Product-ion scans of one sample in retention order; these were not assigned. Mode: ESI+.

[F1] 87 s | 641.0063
641.0023; 100
602.0333; 78
552.0554; 52
575.9536; 42
545.6435; 37
464.1087; 35
504.8551; 35
332.2183; 32
603.0191; 32
622.0491; 32
354.9097; 28
521.9735; 28
408.1014; 27
460.8058; 26
514.8453; 26
576.0421; 26
446.1958; 25
632.8970; 25
338.8845; 22
540.0259; 22
638.3385; 22
584.6638; 21

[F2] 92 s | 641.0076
530.6154; 100
589.3007; 100
602.0200; 100
314.0878; 97
473.5224; 87
604.9988; 85
189.0560; 82
607.9278; 82
624.8730; 67
387.9044; 64
574.7629; 56
481.0165; 51
339.2224; 49
379.9453; 49
330.0196; 46
338.8600; 46
224.2724; 41
479.8599; 41
580.9809; 41
638.1854; 41

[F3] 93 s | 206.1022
188.0713; 100
146.0607; 36
189.0751; 18
159.0934; 13
144.0827; 9
194.9040; 6
118.0623; 6
131.0668; 6
160.0867; 6
158.0845; 5
114.9790; 4
130.0632; 4
143.0780; 4
145.9425; 4
170.0559; 3

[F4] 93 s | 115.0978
115.0960; 100
109.9593; 39
97.9707; 36
100.9414; 30
92.9498; 27
113.0333; 27
100.0250; 26
90.9494; 23

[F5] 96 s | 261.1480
132.1012; 100
86.0955; 90
198.1129; 23
130.0504; 21
173.0819; 20
179.1229; 19
195.0154; 17
225.1116; 15
252.0358; 14
227.0731; 13
119.0517; 11
163.0260; 11
241.9124; 10

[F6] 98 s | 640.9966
641.0054; 100
602.0164; 30
493.9565; 23
327.1390; 22
332.0998; 20
361.7430; 20
492.1028; 20
548.1066; 20
572.0261; 20
346.9362; 19
169.9359; 18
501.2052; 18
472.0748; 17
603.0079; 17
309.9554; 16
229.0986; 15
588.6798; 15
610.0418; 15
413.9693; 13
396.8692; 13
601.9431; 13
623.0068; 11

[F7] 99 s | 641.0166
602.0237; 100
641.0096; 68
458.2413; 24
451.7219; 23
332.9325; 21
407.1466; 21
206.9976; 20
450.0711; 20
477.9978; 19
561.1539; 19
310.9463; 18
607.0213; 18
317.0061; 17
495.9974; 17
274.9337; 17
485.9239; 17
556.0337; 17
212.9130; 15
538.4239; 15
597.1442; 15
606.1487; 15
619.9877; 14

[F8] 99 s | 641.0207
602.0211; 100
535.4391; 26
132.0840; 22
385.0079; 19
411.9191; 18
375.9668; 17
249.0621; 16
485.2007; 16
333.0817; 15
344.0294; 15
450.9475; 15
499.0501; 15
603.0272; 15
609.0396; 15
519.9980; 14
259.1123; 14
558.9961; 14
639.3230; 14
278.0794; 13
363.1137; 12
419.8657; 12
433.1478; 12

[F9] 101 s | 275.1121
275.1097; 100
241.1164; 15
140.0781; 12
135.0444; 11
251.9866; 11
226.9222; 10
112.1116; 10
160.9493; 9
231.0869; 8
257.1121; 8
197.9547; 7
140.1123; 7
230.1204; 6
259.1142; 6
265.8345; 6
162.0900; 6
220.8855; 5

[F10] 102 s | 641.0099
602.0104; 100
641.0117; 95
536.6663; 42
562.0472; 38
507.9568; 35
512.1277; 33
170.9635; 32
637.9655; 31
517.2339; 29
267.8802; 27
522.9214; 27
257.0891; 25
264.9734; 25
269.9980; 24
542.0221; 24
595.9520; 24
498.9672; 23
613.6920; 22
288.0100; 20
394.9848; 20
188.0759; 19
497.9987; 19

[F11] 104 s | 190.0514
190.0515; 100
167.9764; 39
177.0496; 15
174.0210; 12
143.9748; 9
147.0638; 9
82.0392; 9
146.9959; 9
185.0085; 8
179.9743; 8
116.9634; 7
145.0191; 7
178.9697; 7
172.0429; 6
181.0346; 6

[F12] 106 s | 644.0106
644.0090; 100
640.9986; 26
602.0262; 10
596.9981; 7
545.1160; 5
402.3470; 5
337.2066; 5
626.2600; 5
188.9195; 4
561.9681; 4
541.9933; 4
597.2905; 4
393.9643; 4
540.0098; 4
600.9638; 4
350.9506; 4
498.8156; 4
251.9788; 3
447.4937; 3
478.0674; 3
396.9046; 3
423.9643; 3

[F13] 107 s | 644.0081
644.0075; 100
641.0060; 16
642.0067; 7
603.0399; 6
602.0361; 5
465.1150; 5
413.0193; 5
411.0319; 4
303.1278; 4
457.0029; 4
265.9415; 4
271.1432; 4
520.9979; 4
640.0029; 4
354.0431; 3
391.0447; 3
519.9502; 3
531.9483; 3
292.9837; 3
271.9142; 3
417.9081; 3
622.3342; 3

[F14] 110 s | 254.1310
239.1507; 100
133.0858; 90
103.0369; 73
89.0584; 64
131.0676; 21
151.0978; 19
207.1237; 17
225.0543; 8
119.0724; 7
235.1201; 7
230.0029; 7
121.1001; 7
209.0934; 7
134.0920; 6
208.1078; 6
157.1055; 6
212.9630; 6
229.9399; 6
163.0967; 6
169.9392; 5
177.1051; 5
195.1079; 5

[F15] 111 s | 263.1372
261.1320; 100
263.1389; 44
84.0831; 4
169.0624; 4
124.0833; 3
237.9380; 3

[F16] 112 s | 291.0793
291.0833; 100
289.0887; 57
195.0543; 18
249.0331; 11
216.0708; 10
221.0704; 10
133.0166; 8
245.9908; 7
135.0549; 7
187.1046; 7
141.0648; 7
186.0277; 7
222.0066; 7
245.0045; 7
229.0162; 6
142.9474; 6
177.0429; 6
190.9360; 6
208.8869; 6
226.0532; 6
284.9008; 6
248.0288; 6

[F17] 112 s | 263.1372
261.1310; 100
263.1344; 32
190.0831; 4
122.0767; 3

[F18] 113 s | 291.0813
291.0831; 100
289.0904; 80
195.0556; 17
265.0968; 16
231.1403; 14
269.9888; 10
176.0727; 9
289.1541; 9
271.0972; 8
145.0505; 8
195.0773; 8
231.0873; 8
205.1427; 8
215.0183; 8
173.0693; 7
251.0448; 7
271.9005; 7
190.1632; 7
255.0811; 6
205.0009; 6
221.0635; 6
227.2134; 6

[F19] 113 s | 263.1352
261.1310; 100
263.1369; 32

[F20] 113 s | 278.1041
276.1136; 100
149.0197; 28
181.0422; 24
278.1000; 21
206.9757; 19
115.0566; 18
188.0757; 16
166.0470; 13
156.0220; 12
150.0939; 12
168.9238; 12
195.9081; 12
176.0746; 11
215.1332; 11
257.0735; 11
153.9895; 10
205.0977; 10
214.0526; 10
162.0414; 9
120.9045; 9
205.0086; 9
275.1062; 9

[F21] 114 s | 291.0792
291.0817; 100
289.0874; 76
231.0725; 16
177.0444; 13
275.1161; 11
190.0481; 11
157.0124; 8
115.0520; 8
133.0178; 8
85.1046; 7
198.0708; 7
246.1279; 7
217.9883; 7
163.0299; 7
110.0553; 7
234.0757; 7
166.0125; 6
176.0075; 6
181.0443; 6
193.0198; 6
221.0693; 6
233.0700; 6

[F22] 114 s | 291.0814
291.0804; 100
289.0892; 59
177.0435; 19
207.0613; 14
195.0542; 13
221.0700; 12
182.0802; 11
190.9682; 8
255.0909; 7
160.0657; 7
259.0411; 7
256.0764; 7
231.0776; 6
125.0714; 6
129.0537; 6
244.1453; 6
156.9921; 6
251.0158; 5
138.0341; 5
205.0201; 5
222.0656; 5
233.0914; 5

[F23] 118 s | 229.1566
229.1548; 100
116.0701; 64
86.0942; 37
181.9503; 30
117.0735; 13
211.0581; 11
225.0594; 8
206.9682; 8
180.0578; 7
211.0857; 7
182.1547; 6
204.9652; 6
216.0795; 6
187.0699; 6
207.0715; 6
117.9914; 5

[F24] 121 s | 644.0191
644.0095; 100
640.9949; 14
602.0187; 11
336.1607; 11
641.4973; 11
378.0132; 10
572.6270; 8
494.9329; 7
287.0561; 6
641.6925; 6
146.1003; 6
256.0659; 6
183.0686; 6
203.0279; 6
493.0864; 6
387.2290; 6
158.0778; 5
260.9756; 5
269.9407; 5
394.9227; 5
467.1099; 5
494.7992; 5

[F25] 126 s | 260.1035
170.0604; 100
132.0435; 35
243.0648; 35
188.0674; 33
136.9265; 32
185.0506; 30
238.0330; 30
188.0522; 29
236.0458; 28
120.0439; 26
255.0259; 25
142.0703; 23
198.9782; 23
214.0681; 23
191.0051; 21
232.1086; 20
111.0415; 17
212.0921; 16

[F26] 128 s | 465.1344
247.1329; 100
149.1004; 57
345.1227; 54
237.0015; 52
251.0887; 49
363.0967; 48
165.0673; 46
311.9303; 44
248.8875; 43
199.0885; 41
226.9879; 41
274.9610; 41
332.1711; 41
270.2852; 38
334.0522; 38
384.2632; 38
437.0293; 38
169.0145; 37
294.0944; 37
318.9653; 35
331.0427; 35
445.9934; 35

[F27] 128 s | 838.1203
622.0307; 100
217.0967; 17
144.0703; 14
586.8708; 13
600.1058; 13
623.0383; 12
727.2930; 12
739.6588; 12
465.1237; 11
572.5461; 11
686.6635; 11
569.0907; 10
743.0808; 10
652.1368; 10
287.0576; 9
523.4368; 9
723.6080; 9
511.2217; 9
677.4301; 9
453.1903; 8
304.1149; 8
350.9602; 8

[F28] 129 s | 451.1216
451.1227; 100
449.1980; 11
199.1002; 9
333.0581; 8
223.1143; 8
263.1301; 7
107.0859; 6
242.1522; 6
449.0915; 6
197.0776; 6
211.0654; 6
195.1102; 6
314.9127; 6
359.1620; 6
121.0640; 6
314.1198; 6
380.1359; 6
202.1435; 5
448.1886; 5
267.0941; 5
235.0148; 5
335.1881; 5

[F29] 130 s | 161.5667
139.0522; 100
148.0567; 54
126.0443; 32
135.0529; 23
100.9906; 19
119.0034; 14
145.0185; 12
137.0124; 10
147.0503; 10
113.0315; 9
114.0930; 9
124.9911; 8
104.0326; 8
133.0643; 7
139.9879; 6

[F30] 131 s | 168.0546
168.0538; 100
139.0523; 21
84.9590; 11
148.0606; 7
135.0528; 7
146.0413; 5
163.0275; 4
104.0311; 3
117.0384; 3
142.0381; 3
113.0373; 3
133.0840; 3
102.9694; 3
118.0277; 3
138.9924; 3
151.0995; 3
121.0715; 3
125.9860; 3
133.0314; 3
86.9614; 2
160.9879; 2
123.0446; 2

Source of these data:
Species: Homo sapiens
Instrument: maXis impact HD
Extract: 90% ethanol-water
Method: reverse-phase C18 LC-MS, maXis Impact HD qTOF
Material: stool (fecal swab)
Study: American Gut Phase 1 - Metabolomics
Accession: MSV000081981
